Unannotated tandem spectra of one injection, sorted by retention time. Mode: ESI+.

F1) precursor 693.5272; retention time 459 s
97.100 10
109.102 6
121.105 10
125.096 17
135.078 6
171.100 17
189.114 6
193.081 7
209.075 5
211.095 44
227.129 25
249.118 6
261.146 6
399.206 5
437.215 63
438.222 8
449.327 9
483.370 21
485.382 5
505.352 100
506.350 27
507.363 6
524.336 6
664.443 6
664.941 7
690.470 22
691.473 20
691.966 6

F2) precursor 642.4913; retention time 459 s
144.079 13
147.088 13
149.132 13
167.101 13
211.058 12
216.097 14
265.285 12
274.135 18
290.157 13
292.150 12
293.206 17
302.151 12
315.128 14
317.171 100
320.152 24
367.335 13
439.381 24
453.382 13
585.401 13
601.442 13
627.506 13
638.876 20
639.446 33
639.516 13
640.417 18
640.452 26
640.487 29
640.646 15

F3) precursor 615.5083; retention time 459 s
93.877 33
123.038 37
149.098 29
151.108 30
166.085 40
172.076 30
188.107 40
201.138 38
207.102 34
209.084 29
211.087 29
243.166 33
283.264 31
289.146 30
290.143 33
295.287 31
301.228 35
331.169 35
333.206 44
359.247 30
399.216 33
403.203 32
426.362 30
529.420 37
557.159 31
570.061 46
613.398 59
613.433 100

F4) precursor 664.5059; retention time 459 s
117.047 11
139.042 12
209.079 21
211.092 59
212.093 17
223.110 12
275.173 16
292.927 12
301.223 11
305.176 12
305.207 17
396.293 11
409.227 13
435.236 18
463.352 14
465.352 14
477.373 12
479.384 12
523.352 11
626.431 12
631.852 11
660.945 15
661.365 11
661.458 100
661.544 16
661.557 22
662.350 15
662.456 58

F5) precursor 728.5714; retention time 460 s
150.093 45
163.108 55
205.083 46
208.110 48
237.151 50
261.101 55
280.257 53
299.244 56
336.879 48
365.147 61
371.194 47
401.232 80
405.243 53
429.251 49
429.287 59
431.269 57
473.343 49
482.577 46
536.384 51
588.346 48
633.436 50
660.478 54
707.512 46
725.475 86
725.584 86
725.984 46
726.485 100
726.558 59

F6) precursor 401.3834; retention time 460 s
93.071 31
95.090 35
105.071 77
107.083 55
109.102 30
119.089 35
121.101 50
123.116 31
129.071 31
133.102 45
145.102 57
147.118 32
157.100 66
159.115 45
160.096 33
161.098 30
169.106 30
175.111 64
176.115 30
183.118 37
185.131 29
199.147 39
211.150 35
229.163 39
341.281 31
365.326 47
383.329 100
384.338 36

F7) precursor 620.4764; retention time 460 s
117.070 13
130.175 13
206.016 15
210.106 13
225.197 13
229.139 13
231.105 17
256.170 13
265.973 13
267.265 14
277.146 20
292.193 16
308.184 14
311.268 16
326.989 13
364.221 17
391.172 15
398.380 14
415.278 14
463.345 13
495.355 13
589.794 13
599.449 15
616.425 15
617.432 100
618.413 45
618.446 42
618.917 18

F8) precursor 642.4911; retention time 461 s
73.956 18
141.132 20
183.828 18
234.151 23
261.115 26
278.145 19
296.159 18
313.276 30
316.162 20
317.172 100
318.174 28
319.194 21
337.109 20
341.318 20
353.242 19
385.212 24
472.276 20
477.322 38
534.317 20
536.177 19
584.388 24
586.410 30
602.105 21
639.447 65
640.388 19
640.437 19
640.543 23
640.932 19

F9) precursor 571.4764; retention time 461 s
85.950 36
98.099 38
177.160 32
181.043 31
198.152 35
207.093 32
215.066 33
233.077 100
249.147 39
263.127 34
267.268 41
274.804 31
285.088 34
287.163 44
317.175 38
345.208 38
346.269 35
347.243 33
357.215 33
401.257 32
409.356 32
411.346 33
477.011 35
485.338 33
505.359 33
530.240 31
569.391 41
569.402 49

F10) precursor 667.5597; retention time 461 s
102.009 14
109.099 17
125.102 25
159.125 14
160.132 15
209.080 17
211.094 50
212.101 20
217.130 12
257.218 12
283.156 12
305.193 12
353.179 14
408.219 22
409.232 14
477.319 12
477.360 12
479.390 18
480.396 14
484.418 13
549.404 12
635.477 13
663.448 15
663.463 14
664.446 92
664.929 19
665.469 100
665.948 17

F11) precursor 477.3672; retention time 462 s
64.015 25
144.837 22
153.052 100
154.059 19
171.067 56
171.102 22
173.126 30
177.091 22
181.121 25
186.790 30
189.008 19
217.116 23
219.102 51
237.111 23
253.064 22
265.153 22
294.219 24
305.179 27
322.174 20
365.199 87
366.209 28
380.299 26
439.320 27
457.301 25
459.358 22
475.245 26
475.338 78
475.367 63

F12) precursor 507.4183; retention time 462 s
99.042 33
137.070 31
137.086 21
149.094 24
159.120 26
163.080 23
199.130 26
203.103 24
216.091 29
217.001 22
227.135 24
229.134 21
247.124 25
250.124 23
251.130 21
285.763 21
289.253 21
313.279 33
352.111 23
395.221 22
440.329 26
441.277 22
450.038 23
461.337 25
489.348 23
504.374 53
504.405 26
505.352 100

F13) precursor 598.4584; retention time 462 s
109.103 29
127.152 31
147.112 40
158.964 33
163.115 34
180.108 31
199.133 29
233.193 29
235.244 35
290.150 30
312.303 31
313.270 37
325.154 32
327.255 36
329.240 36
343.216 45
345.230 33
384.320 31
405.316 29
495.376 30
506.388 31
515.363 31
529.631 34
553.434 34
563.429 31
595.431 78
596.409 100
596.611 31

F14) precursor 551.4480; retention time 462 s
139.035 5
151.848 6
173.076 5
174.968 5
179.111 5
193.087 5
203.100 5
209.080 11
210.076 5
211.099 17
226.961 5
264.874 5
267.125 11
269.180 5
276.280 5
281.287 5
307.202 6
311.275 6
321.133 5
341.310 10
342.307 10
348.255 5
389.016 5
393.263 5
431.263 5
504.336 6
531.360 9
549.377 100

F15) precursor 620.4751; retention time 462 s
95.104 18
161.019 18
175.120 17
177.166 17
186.111 17
211.098 18
223.101 17
228.135 17
235.131 19
289.189 21
291.157 25
309.184 17
313.274 22
319.187 23
361.201 17
362.194 23
397.382 21
435.323 22
449.321 22
463.353 22
549.392 18
574.342 22
578.352 19
617.437 100
617.534 25
617.928 26
618.405 64
618.449 73

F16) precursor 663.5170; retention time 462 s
131.159 12
151.073 17
209.077 29
211.092 47
249.109 18
250.146 11
251.125 26
251.154 14
305.190 12
333.169 11
351.179 28
351.214 25
361.238 28
407.212 27
408.248 16
409.217 21
450.324 11
463.343 11
477.350 23
503.339 12
506.348 16
544.375 12
598.390 17
598.913 12
636.936 12
660.409 11
660.470 14
661.460 100

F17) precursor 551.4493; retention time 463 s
125.101 6
139.073 6
145.038 6
163.052 6
178.997 8
179.103 6
197.118 7
205.078 6
209.075 12
211.094 32
212.137 6
228.131 7
241.103 6
245.135 6
267.121 9
268.750 5
272.791 7
275.751 6
341.303 26
343.312 7
407.239 6
415.312 6
418.113 6
480.091 6
543.380 7
547.146 6
548.938 7
549.375 100

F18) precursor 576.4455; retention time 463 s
107.086 11
133.073 10
189.167 11
191.092 11
193.085 10
228.182 11
233.075 19
233.118 15
234.074 17
244.915 12
286.278 10
289.099 18
292.734 11
303.202 13
319.162 20
321.171 19
349.251 11
367.374 11
409.304 12
416.297 12
417.300 11
442.288 12
460.125 11
503.287 10
507.366 26
548.919 11
573.373 100
574.380 54

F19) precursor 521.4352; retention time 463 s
117.879 16
119.089 16
193.120 17
196.147 15
209.115 94
211.090 15
215.102 18
235.137 15
243.160 21
265.148 26
266.142 16
296.741 22
307.222 18
319.265 21
335.192 16
335.239 24
339.220 17
373.263 16
390.838 16
427.357 15
460.228 23
462.320 18
470.907 19
476.317 18
481.347 18
518.333 17
519.280 15
519.365 100

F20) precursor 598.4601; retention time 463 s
121.067 46
163.032 40
167.109 40
171.109 54
173.048 40
199.141 40
203.067 50
232.128 41
233.087 47
247.139 40
249.125 50
265.185 44
292.230 50
313.270 50
319.059 47
320.189 52
320.225 45
345.208 40
362.269 40
473.573 40
480.326 46
531.411 71
577.422 42
581.438 45
595.378 58
595.425 100
595.765 40
596.406 94

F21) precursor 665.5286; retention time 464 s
101.097 9
126.104 10
155.070 9
168.939 10
183.103 10
207.077 9
211.094 44
212.101 12
227.128 20
228.131 10
282.104 9
299.158 10
351.177 22
352.181 16
407.202 10
409.222 31
455.371 21
456.373 12
477.357 39
505.346 39
506.352 10
524.364 13
547.362 9
661.470 15
662.434 20
662.481 13
662.912 13
663.476 100

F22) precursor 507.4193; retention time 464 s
93.066 24
97.065 35
97.105 31
104.966 35
147.080 25
150.101 24
161.100 25
163.115 29
227.122 28
236.096 38
237.191 28
249.150 28
249.263 32
267.275 27
269.258 25
286.214 26
371.237 34
409.304 27
425.309 29
437.328 31
447.350 30
455.356 27
465.331 25
469.381 26
486.329 29
501.736 25
505.358 57
505.370 100

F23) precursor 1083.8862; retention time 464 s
189.901 9
261.188 9
297.324 9
411.177 9
437.327 12
447.323 10
521.386 9
523.317 9
549.372 22
550.379 17
551.394 100
551.469 10
552.394 43
553.406 17
558.387 10
559.380 13
560.386 13
565.333 9
574.388 11
589.413 10
605.407 9
606.422 14
647.403 12
694.532 9
803.440 9
1022.013 9
1068.564 10
1081.642 12

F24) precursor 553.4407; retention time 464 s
551.392 100

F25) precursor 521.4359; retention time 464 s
60.928 10
124.121 8
140.955 11
153.078 9
187.143 10
203.072 9
209.113 57
209.150 8
229.768 9
238.741 10
239.123 9
249.131 10
265.141 26
266.148 11
297.749 9
305.881 9
313.275 18
314.279 21
354.967 9
387.292 9
404.334 11
451.352 9
451.997 9
475.301 9
487.180 11
499.422 9
499.573 9
519.366 100

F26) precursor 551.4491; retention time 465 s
148.090 17
153.046 18
165.110 17
211.095 48
269.118 17
271.190 21
311.201 17
331.223 18
380.342 20
411.895 17
480.919 21
486.254 17
493.432 17
511.025 20
545.988 19
548.396 20
549.373 100
549.424 57

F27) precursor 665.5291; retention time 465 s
97.101 22
123.117 16
125.095 25
145.105 16
171.107 26
209.078 18
211.090 22
227.124 24
245.144 17
249.143 17
336.190 15
351.212 37
353.299 15
407.201 26
408.194 19
409.216 56
477.355 63
478.367 31
483.361 25
505.354 25
508.366 18
598.909 16
600.374 16
662.441 44
662.475 25
662.486 19
662.912 17
663.474 100

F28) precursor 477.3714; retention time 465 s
49.920 42
82.946 47
107.051 80
107.088 52
125.060 46
135.075 50
147.114 44
153.054 86
154.056 88
161.087 53
172.071 85
185.092 48
279.286 44
288.044 43
305.173 42
363.193 69
365.186 81
366.191 44
393.295 50
407.680 51
410.306 56
417.300 86
448.954 44
473.774 57
474.339 73
475.268 45
475.333 54
475.362 100

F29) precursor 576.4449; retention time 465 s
123.080 24
179.058 27
179.108 30
197.126 25
223.095 41
233.130 21
249.146 26
250.112 22
267.112 21
276.905 26
277.145 21
289.141 29
317.170 34
319.151 73
319.187 50
322.181 22
333.214 21
343.021 25
355.323 24
364.304 24
437.280 28
457.348 22
461.184 23
506.679 25
532.862 22
548.081 22
573.386 89
574.383 100

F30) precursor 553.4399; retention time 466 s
550.404 9
551.392 100

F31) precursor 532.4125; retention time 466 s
143.092 57
195.102 60
197.131 55
222.976 82
226.948 76
243.101 58
244.075 61
249.109 65
251.124 100
265.065 67
277.110 67
279.154 56
319.250 58
395.216 56
431.370 81
447.350 56
448.684 68
450.881 71
464.357 67
473.418 57
473.867 74
491.347 58
492.355 56
496.338 62
508.008 60
529.398 89
529.997 58
530.403 75

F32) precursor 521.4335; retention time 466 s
111.092 10
123.046 10
133.095 8
145.101 13
173.131 10
178.042 10
184.888 18
194.086 9
204.827 8
209.115 16
249.112 12
265.139 11
282.776 9
338.117 10
351.115 9
367.308 10
377.199 8
421.331 10
424.938 8
451.344 10
452.386 10
460.811 10
462.127 9
477.358 12
500.324 9
503.377 9
518.301 13
519.365 100

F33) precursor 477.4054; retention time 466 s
107.048 74
109.099 59
115.059 83
136.078 66
153.053 54
171.065 56
176.082 61
192.234 81
194.122 53
209.115 94
217.124 51
221.117 66
230.202 56
232.201 57
249.143 70
253.063 89
253.871 63
265.253 53
300.097 57
303.171 63
360.337 73
361.096 54
365.192 51
379.187 69
433.292 59
458.373 66
474.358 59
475.339 100

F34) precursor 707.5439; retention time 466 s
95.083 21
107.011 20
109.103 20
129.984 20
161.127 23
200.113 20
207.107 33
225.113 30
226.113 20
281.093 38
283.114 28
324.147 21
377.226 22
451.236 26
505.350 28
506.354 26
519.367 35
535.362 26
605.403 25
636.439 21
637.462 22
688.428 20
703.497 34
704.442 33
704.486 25
704.603 44
705.465 100
705.503 77

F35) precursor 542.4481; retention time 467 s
135.121 35
139.105 30
143.862 25
153.048 23
173.153 100
173.191 25
179.071 25
185.141 25
205.160 25
214.151 27
231.195 23
243.141 24
289.185 23
297.183 29
369.253 50
425.488 23
427.299 23
459.306 23
460.462 28
473.356 26
477.345 25
486.828 23
488.914 24
509.883 28
510.344 36
539.388 56
540.351 25
540.437 30

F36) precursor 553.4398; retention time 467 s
211.095 19
535.386 20
550.252 19
550.382 47
551.393 100

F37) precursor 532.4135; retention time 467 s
155.109 55
161.138 53
162.945 52
163.141 51
166.090 51
170.904 55
179.066 60
221.125 53
223.110 51
233.117 53
235.140 54
251.124 100
261.143 50
277.135 84
302.185 59
379.319 48
445.266 48
449.814 49
459.200 55
483.320 51
485.368 51
492.205 50
495.309 59
529.355 50
529.400 87
530.295 57
530.343 70
530.391 81

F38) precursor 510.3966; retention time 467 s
133.104 30
139.154 23
142.938 22
158.967 25
171.120 27
173.094 24
177.117 33
183.062 25
229.147 25
255.092 22
317.327 30
348.838 28
373.021 26
393.354 27
421.200 23
451.333 24
467.351 93
467.419 24
468.352 34
469.355 33
469.391 36
470.229 24
473.380 29
506.334 27
507.361 100
507.441 33
508.361 49
508.402 30

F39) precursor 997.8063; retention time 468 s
109.103 18
125.055 21
149.098 19
158.964 19
159.042 18
181.962 20
327.018 20
405.258 18
462.760 19
489.332 48
521.271 18
533.386 100
534.394 19
537.402 18
549.367 24
550.387 19
551.392 27
607.447 18
632.412 21
649.575 21
713.453 21
929.701 18
993.682 20
993.696 22
994.629 29
994.932 18
995.727 37
997.820 32

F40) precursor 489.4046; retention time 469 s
105.070 5
233.115 100
234.120 20
235.127 5

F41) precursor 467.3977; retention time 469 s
77.873 74
107.087 88
147.114 69
149.091 76
150.096 66
164.036 98
174.053 45
175.075 62
193.129 50
201.088 81
213.013 50
247.074 48
277.004 53
307.013 66
309.215 62
325.226 100
333.174 59
339.395 71
355.016 64
383.221 62
391.955 62
401.301 45
408.246 60
420.112 36
423.334 71
424.314 74
425.320 74
465.351 69

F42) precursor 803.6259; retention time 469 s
109.099 5
123.044 5
124.132 4
145.107 4
189.015 6
233.115 5
239.250 4
249.260 4
301.141 20
302.148 8
365.136 5
401.233 7
413.268 100
414.269 15
415.272 5
421.233 4
489.354 11
490.345 5
501.279 9
519.296 5
601.438 5
665.498 6
715.498 5
746.383 5
799.518 5
800.027 4
801.536 12
801.629 4

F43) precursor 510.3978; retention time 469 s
101.059 11
109.101 8
123.080 9
124.079 8
149.130 9
153.120 9
167.840 10
168.144 9
179.111 10
207.103 11
225.114 8
243.058 9
259.171 8
265.192 8
274.191 10
289.152 8
378.429 9
424.218 8
429.295 8
429.452 8
437.380 10
443.319 11
449.355 12
467.348 100
468.354 41
469.355 14
507.366 25
508.377 20

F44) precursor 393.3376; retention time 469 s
86.893 7
90.979 6
121.030 10
135.119 8
146.100 8
149.025 100
150.025 20
150.920 4
151.047 10
157.099 7
171.112 7
192.077 9
211.090 5
224.983 7
226.120 6
239.232 6
240.183 8
277.180 8
281.167 8
310.300 7
373.232 6
391.236 5

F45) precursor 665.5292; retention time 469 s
105.093 16
125.095 17
130.152 16
155.109 17
187.176 16
195.097 17
211.097 24
277.135 22
277.155 17
307.193 21
313.272 29
320.211 17
327.183 16
333.345 16
353.193 81
353.229 21
354.201 27
362.246 17
407.239 20
409.219 34
499.742 15
575.407 17
600.448 29
636.851 16
661.457 23
662.459 42
663.465 100
663.823 27

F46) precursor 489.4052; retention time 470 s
98.055 4
101.063 5
105.068 5
107.053 5
112.048 5
115.052 4
147.989 5
149.091 5
155.045 4
165.120 5
178.183 5
181.115 4
189.835 6
198.093 4
232.001 5
233.115 100
234.118 17
235.161 5
251.132 9
263.175 5
269.235 4
347.215 5
430.265 5
431.334 5
449.519 5
461.235 5
486.425 5
487.343 6

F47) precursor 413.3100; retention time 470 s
91.916 11
131.091 12
171.008 7
183.058 12
189.016 11
214.033 6
251.128 11
255.229 12
258.080 6
282.078 11
291.181 11
301.137 21
341.233 8
345.241 7
398.343 9
411.344 100

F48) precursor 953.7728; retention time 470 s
158.964 27
165.090 26
214.018 26
233.116 100
315.121 25
349.199 28
400.302 26
404.214 26
429.297 33
436.233 33
447.222 28
449.350 27
477.354 54
478.350 43
489.362 39
490.359 52
491.376 51
497.368 30
533.363 33
534.383 39
539.341 25
563.403 27
604.460 25
629.405 27
935.613 32
949.622 49
951.586 44
951.654 29

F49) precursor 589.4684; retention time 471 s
82.052 12
135.080 10
137.098 10
149.060 11
171.117 10
181.038 10
186.086 10
210.112 11
211.094 11
233.118 16
239.084 10
264.192 10
309.162 10
309.200 12
315.162 16
331.149 10
333.165 100
334.169 33
377.292 9
386.287 9
433.332 13
513.334 10
551.383 11
570.531 9
586.458 12
587.402 24
587.448 15
587.922 9

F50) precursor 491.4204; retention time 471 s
95.046 6
109.077 6
125.062 6
129.074 7
133.102 6
137.091 7
167.071 5
193.118 8
217.123 6
233.114 100
234.118 11
235.128 5
236.133 6
270.271 5
275.131 6
299.210 7
302.791 5
307.790 7
320.236 6
335.178 6
335.247 6
376.293 6
449.304 6
488.328 6
488.361 5
488.463 8
488.836 7
489.355 16

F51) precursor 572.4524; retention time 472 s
119.050 22
161.805 18
177.129 17
202.122 100
203.109 27
205.081 17
248.128 32
249.132 35
266.136 24
267.151 18
289.124 26
291.171 19
304.163 19
313.141 17
315.155 19
317.123 20
317.171 19
320.122 18
343.231 21
348.139 54
400.245 33
401.251 25
460.271 67
512.362 32
513.370 17
538.478 20
541.384 17
569.406 25

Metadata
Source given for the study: LapTop
Mass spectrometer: maXis
Study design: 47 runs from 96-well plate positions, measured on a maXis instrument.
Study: LapTop v2
